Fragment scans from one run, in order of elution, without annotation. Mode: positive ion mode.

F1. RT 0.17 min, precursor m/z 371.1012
355.069 -> 100; 341.094 -> 54; 270.200 -> 18; 352.911 -> 18; 343.013 -> 17; 200.219 -> 16; 130.850 -> 12; 323.154 -> 11; 130.917 -> 11; 130.866 -> 11; 172.928 -> 11; 130.828 -> 10; 120.089 -> 10; 130.951 -> 9; 348.920 -> 9; 130.968 -> 9; 130.933 -> 9; 94.886 -> 8; 323.250 -> 8; 341.203 -> 8; 130.996 -> 8; 323.202 -> 8.

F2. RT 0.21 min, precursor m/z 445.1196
429.088 -> 100; 341.121 -> 51; 283.685 -> 34; 343.018 -> 21; 130.866 -> 20; 200.221 -> 20; 270.210 -> 19; 352.925 -> 17; 130.948 -> 13; 409.308 -> 12; 120.094 -> 12; 130.886 -> 12; 341.231 -> 11; 168.080 -> 10; 323.245 -> 9; 172.934 -> 9; 323.114 -> 9; 130.991 -> 9; 341.077 -> 8; 195.861 -> 8; 130.970 -> 7; 323.291 -> 7.

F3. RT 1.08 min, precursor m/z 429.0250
236.998 -> 100; 341.132 -> 24; 341.019 -> 20; 318.922 -> 13; 359.027 -> 12; 352.915 -> 9; 200.220 -> 9; 130.946 -> 8; 343.003 -> 7; 120.090 -> 7; 270.203 -> 6; 409.301 -> 6; 130.860 -> 6; 130.829 -> 6; 130.990 -> 5; 348.922 -> 5; 130.900 -> 5; 195.787 -> 5; 172.929 -> 4; 336.910 -> 4; 130.956 -> 4; 130.889 -> 3.

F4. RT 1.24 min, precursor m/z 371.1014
355.069 -> 100; 341.066 -> 33; 200.217 -> 12; 343.020 -> 12; 130.971 -> 9; 130.845 -> 8; 130.931 -> 8; 130.920 -> 8; 130.877 -> 8; 130.887 -> 7; 130.831 -> 6; 323.198 -> 6; 168.080 -> 6; 348.918 -> 6; 130.893 -> 6; 270.225 -> 6; 195.776 -> 6; 323.242 -> 5; 178.892 -> 5; 130.991 -> 5; 366.371 -> 5; 143.024 -> 5.

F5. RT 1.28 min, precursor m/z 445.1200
429.088 -> 100; 341.079 -> 50; 200.218 -> 21; 270.229 -> 17; 130.890 -> 17; 343.028 -> 14; 352.950 -> 13; 130.868 -> 13; 298.999 -> 10; 130.844 -> 10; 130.994 -> 10; 409.339 -> 10; 130.934 -> 9; 130.944 -> 9; 359.027 -> 9; 130.954 -> 9; 172.944 -> 9; 120.102 -> 9; 323.292 -> 8; 341.137 -> 8; 120.097 -> 8; 290.031 -> 8.

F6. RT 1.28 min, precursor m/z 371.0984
355.070 -> 100; 352.161 -> 58; 353.166 -> 53; 341.060 -> 48; 241.031 -> 25; 200.217 -> 18; 343.021 -> 17; 136.062 -> 15; 282.065 -> 15; 353.025 -> 15; 130.925 -> 13; 130.999 -> 12; 130.950 -> 12; 130.908 -> 12; 270.223 -> 11; 195.781 -> 11; 93.869 -> 11; 131.045 -> 11; 272.138 -> 11; 120.108 -> 10; 323.213 -> 10; 195.860 -> 10.

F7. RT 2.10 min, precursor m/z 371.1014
355.069 -> 100; 341.098 -> 42; 200.217 -> 15; 343.033 -> 14; 130.919 -> 13; 130.860 -> 12; 130.879 -> 11; 131.009 -> 10; 130.836 -> 9; 348.924 -> 9; 130.965 -> 9; 130.939 -> 8; 130.904 -> 8; 130.846 -> 8; 341.167 -> 7; 130.976 -> 7; 352.962 -> 7; 341.206 -> 6; 143.002 -> 6; 323.225 -> 6; 120.107 -> 6; 255.808 -> 6.

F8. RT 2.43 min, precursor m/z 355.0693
285.009 -> 100; 266.998 -> 46; 341.070 -> 45; 352.904 -> 17; 343.017 -> 16; 200.213 -> 16; 130.872 -> 15; 268.978 -> 15; 270.191 -> 14; 340.965 -> 12; 130.926 -> 12; 130.913 -> 10; 130.825 -> 10; 130.959 -> 9; 323.180 -> 9; 277.002 -> 9; 130.849 -> 9; 323.023 -> 9; 130.938 -> 9; 94.877 -> 9; 341.169 -> 8; 339.037 -> 8.

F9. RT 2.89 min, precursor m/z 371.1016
355.069 -> 100; 341.074 -> 43; 343.002 -> 16; 200.213 -> 16; 352.942 -> 15; 270.226 -> 14; 172.944 -> 13; 130.981 -> 13; 120.100 -> 12; 130.867 -> 10; 130.972 -> 9; 340.967 -> 9; 94.893 -> 9; 130.874 -> 9; 130.917 -> 9; 93.867 -> 8; 130.937 -> 8; 195.823 -> 8; 341.185 -> 7; 195.792 -> 7; 283.767 -> 7; 130.886 -> 6.

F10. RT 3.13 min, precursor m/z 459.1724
326.134 -> 100; 341.071 -> 28; 197.092 -> 28; 441.162 -> 14; 343.019 -> 10; 270.198 -> 10; 352.904 -> 9; 200.212 -> 9; 298.138 -> 8; 130.936 -> 8; 120.086 -> 7; 130.892 -> 7; 130.881 -> 7; 409.289 -> 6; 130.994 -> 6; 130.849 -> 6; 348.924 -> 6; 172.924 -> 5; 283.077 -> 5; 130.978 -> 5; 131.036 -> 5; 142.913 -> 5.

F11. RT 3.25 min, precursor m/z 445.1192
429.088 -> 100; 427.170 -> 70; 341.087 -> 43; 323.162 -> 30; 200.209 -> 18; 270.213 -> 18; 352.932 -> 15; 343.022 -> 15; 195.778 -> 13; 130.964 -> 12; 130.901 -> 11; 120.095 -> 11; 348.884 -> 10; 409.316 -> 10; 323.343 -> 9; 130.980 -> 9; 195.805 -> 9; 130.973 -> 9; 130.945 -> 8; 168.082 -> 8; 131.032 -> 8; 156.857 -> 8.

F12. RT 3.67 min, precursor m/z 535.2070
210.128 -> 100; 192.096 -> 26; 193.102 -> 13; 191.089 -> 8; 341.090 -> 7; 466.866 -> 4; 200.212 -> 3; 270.225 -> 3; 474.918 -> 2; 352.945 -> 2; 343.007 -> 2; 409.337 -> 2; 480.403 -> 2; 209.123 -> 2; 341.032 -> 1; 168.072 -> 1; 341.200 -> 1; 172.943 -> 1; 323.190 -> 1.

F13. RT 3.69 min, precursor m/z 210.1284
192.095 -> 100; 193.102 -> 48; 191.089 -> 27.

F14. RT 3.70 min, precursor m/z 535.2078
210.128 -> 100; 192.095 -> 25; 193.101 -> 12; 341.101 -> 7; 191.089 -> 7; 209.122 -> 4; 466.883 -> 4; 200.212 -> 3; 343.019 -> 2; 474.918 -> 2; 270.252 -> 2; 323.245 -> 1; 341.213 -> 1; 348.924 -> 1; 353.026 -> 1; 409.372 -> 1; 323.376 -> 1.

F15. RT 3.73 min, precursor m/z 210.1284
192.095 -> 100; 193.102 -> 44; 191.089 -> 23; 200.210 -> 3; 143.023 -> 3; 54.892 -> 2; 130.946 -> 2; 130.903 -> 2; 130.876 -> 2; 130.892 -> 2; 195.836 -> 2; 188.069 -> 2; 168.078 -> 2; 93.869 -> 2; 130.993 -> 2; 130.921 -> 2; 54.900 -> 2; 130.935 -> 2; 54.896 -> 1; 130.967 -> 1; 130.846 -> 1; 195.860 -> 1.

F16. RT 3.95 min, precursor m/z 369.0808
193.049 -> 100; 341.076 -> 40; 353.160 -> 17; 343.019 -> 14; 200.210 -> 13; 173.051 -> 12; 130.886 -> 12; 143.016 -> 10; 341.022 -> 9; 130.916 -> 9; 341.129 -> 8; 281.093 -> 8; 353.203 -> 8; 130.926 -> 8; 130.958 -> 8; 130.979 -> 7; 348.922 -> 7; 131.029 -> 7; 323.182 -> 7; 93.872 -> 6; 323.298 -> 6; 130.905 -> 6.

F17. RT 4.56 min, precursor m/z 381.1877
317.189 -> 100; 235.082 -> 14; 341.110 -> 12; 254.158 -> 10; 318.155 -> 9; 200.212 -> 5; 352.901 -> 5; 270.191 -> 5; 120.085 -> 3; 130.850 -> 3; 343.007 -> 3; 130.929 -> 3; 94.882 -> 3; 130.868 -> 3; 130.972 -> 2; 172.924 -> 2; 142.910 -> 2; 348.914 -> 2; 323.106 -> 2; 341.223 -> 2; 130.880 -> 2; 195.814 -> 2.

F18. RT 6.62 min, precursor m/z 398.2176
338.195 -> 100; 341.110 -> 27; 343.012 -> 10; 200.212 -> 10; 320.185 -> 9; 302.175 -> 7; 341.056 -> 7; 130.832 -> 7; 130.860 -> 6; 341.165 -> 6; 217.160 -> 5; 130.936 -> 5; 130.894 -> 5; 130.921 -> 5; 191.104 -> 5; 322.879 -> 5; 341.219 -> 5; 323.122 -> 5; 143.015 -> 4; 352.921 -> 4; 348.925 -> 4; 168.077 -> 4.

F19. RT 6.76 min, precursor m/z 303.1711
180.102 -> 100; 270.203 -> 14; 200.211 -> 12; 285.149 -> 11; 285.183 -> 11; 130.866 -> 10; 130.928 -> 9; 130.851 -> 9; 168.078 -> 9; 130.892 -> 8; 172.929 -> 8; 130.841 -> 8; 130.973 -> 8; 70.921 -> 8; 142.916 -> 7; 94.886 -> 7; 120.089 -> 6; 87.877 -> 6; 87.948 -> 5; 138.908 -> 5; 156.853 -> 5; 210.834 -> 5.

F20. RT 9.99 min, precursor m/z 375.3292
313.237 -> 100; 211.205 -> 22; 341.118 -> 11; 270.192 -> 4; 343.016 -> 4; 200.204 -> 4; 130.972 -> 4; 352.902 -> 3; 130.917 -> 3; 120.086 -> 3; 147.121 -> 2; 123.117 -> 2; 348.884 -> 2; 130.902 -> 2; 172.923 -> 2; 323.359 -> 2; 341.221 -> 2; 93.879 -> 2; 195.835 -> 2; 109.100 -> 2; 130.892 -> 2; 341.015 -> 2.

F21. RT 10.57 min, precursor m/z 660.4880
643.463 -> 100; 341.172 -> 33; 571.621 -> 21; 466.879 -> 18; 270.181 -> 15; 200.206 -> 13; 343.017 -> 12; 352.888 -> 11; 474.921 -> 9; 409.268 -> 7; 480.324 -> 7; 348.919 -> 7; 323.189 -> 6; 418.405 -> 5; 195.835 -> 5; 644.461 -> 5; 283.880 -> 5; 644.008 -> 5; 508.360 -> 4; 467.031 -> 4; 633.280 -> 4; 237.057 -> 4.

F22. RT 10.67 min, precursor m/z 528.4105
511.384 -> 100; 341.126 -> 55; 466.859 -> 25; 200.206 -> 22; 343.001 -> 20; 270.186 -> 18; 195.784 -> 15; 480.321 -> 14; 352.897 -> 13; 409.275 -> 13; 474.932 -> 12; 323.391 -> 11; 195.802 -> 9; 348.926 -> 9; 172.918 -> 8; 323.347 -> 8; 348.819 -> 7; 215.199 -> 7; 168.070 -> 7; 195.856 -> 6; 386.171 -> 6; 208.041 -> 6.

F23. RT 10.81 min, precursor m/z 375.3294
313.237 -> 100; 341.183 -> 44; 211.205 -> 21; 200.207 -> 19; 195.796 -> 17; 343.012 -> 15; 195.875 -> 13; 93.858 -> 12; 341.228 -> 12; 130.976 -> 12; 131.016 -> 11; 130.968 -> 11; 131.064 -> 11; 93.884 -> 11; 341.130 -> 11; 93.864 -> 10; 270.212 -> 10; 93.912 -> 10; 93.869 -> 10; 323.687 -> 9; 130.999 -> 9; 131.109 -> 9.

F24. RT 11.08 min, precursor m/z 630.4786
613.451 -> 100; 341.141 -> 43; 571.623 -> 33; 466.833 -> 27; 342.980 -> 17; 352.890 -> 16; 409.272 -> 15; 474.937 -> 15; 200.205 -> 15; 195.780 -> 15; 270.182 -> 13; 480.327 -> 10; 348.926 -> 10; 341.244 -> 9; 341.062 -> 9; 195.858 -> 9; 195.872 -> 9; 243.229 -> 8; 324.320 -> 8; 323.266 -> 8; 195.836 -> 7; 383.856 -> 7.

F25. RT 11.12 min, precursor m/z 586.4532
569.425 -> 100; 341.173 -> 47; 466.872 -> 23; 200.205 -> 17; 415.254 -> 17; 571.665 -> 17; 474.934 -> 15; 343.007 -> 14; 270.191 -> 11; 572.092 -> 11; 323.391 -> 10; 195.766 -> 10; 352.903 -> 9; 195.817 -> 9; 168.074 -> 8; 348.937 -> 8; 195.861 -> 7; 341.222 -> 6; 323.222 -> 6; 480.368 -> 6; 483.568 -> 6; 403.750 -> 6.

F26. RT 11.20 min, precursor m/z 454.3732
437.347 -> 100; 341.191 -> 36; 200.205 -> 14; 130.920 -> 13; 270.191 -> 12; 120.086 -> 12; 343.007 -> 11; 130.997 -> 11; 352.903 -> 11; 341.147 -> 10; 195.839 -> 9; 409.287 -> 8; 348.923 -> 8; 172.923 -> 8; 130.961 -> 8; 131.032 -> 7; 363.791 -> 7; 323.394 -> 6; 130.986 -> 6; 195.807 -> 5; 195.918 -> 5; 131.078 -> 5.

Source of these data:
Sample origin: Homo sapiens
Acquired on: LTQ Orbitrap
Time: 24 h
Material: urine
Method: positive ionization, DDA, LTQ Orbitrap
Treatment: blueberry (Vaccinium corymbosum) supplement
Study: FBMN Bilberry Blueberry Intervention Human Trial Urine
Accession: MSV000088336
